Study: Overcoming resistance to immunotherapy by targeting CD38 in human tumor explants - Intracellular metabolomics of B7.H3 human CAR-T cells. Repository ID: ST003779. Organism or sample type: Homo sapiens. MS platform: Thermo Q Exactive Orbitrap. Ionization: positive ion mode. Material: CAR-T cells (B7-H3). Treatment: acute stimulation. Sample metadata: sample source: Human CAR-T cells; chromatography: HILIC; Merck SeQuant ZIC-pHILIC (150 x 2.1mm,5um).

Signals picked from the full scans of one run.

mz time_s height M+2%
216.051 504 3.7e5 -
158.081 504 2.4e5 -
269.040 505 1.8e6 -
205.068 505 1.4e6 -
209.004 505 8.5e5 -
196.061 505 5.6e5 -
160.061 505 5.1e5 -
242.114 505 4.4e5 -
98.984 505 4.1e5 -
951.044 505 3.0e5 -
173.021 505 2.7e5 -
242.077 505 2.7e5 -
356.109 505 2.5e5 -
129.066 506 1.3e6 -
166.071 506 1.2e6 -
321.093 506 9.5e5 -
133.106 506 8.3e5 -
211.019 506 7.6e5 -
260.077 506 4.3e5 -
291.119 506 3.8e5 -
115.076 506 3.4e5 -
287.088 506 2.7e5 -
206.103 506 2.4e5 -
228.098 507 9.5e5 -
168.113 507 8.8e5 -
181.009 507 7.3e5 -
212.104 507 6.3e5 -
333.060 507 5.4e5 -
378.115 507 3.6e5 -
251.096 507 3.5e5 -
280.093 507 3.2e5 -
298.094 508 2.1e6 -
333.093 508 1.7e6 -
326.089 508 1.4e6 -
303.050 508 1.3e6 -
190.071 508 7.9e5 -
328.105 508 7.0e5 -
295.114 508 4.4e5 -
325.093 508 2.6e5 -
325.032 508 2.6e5 -
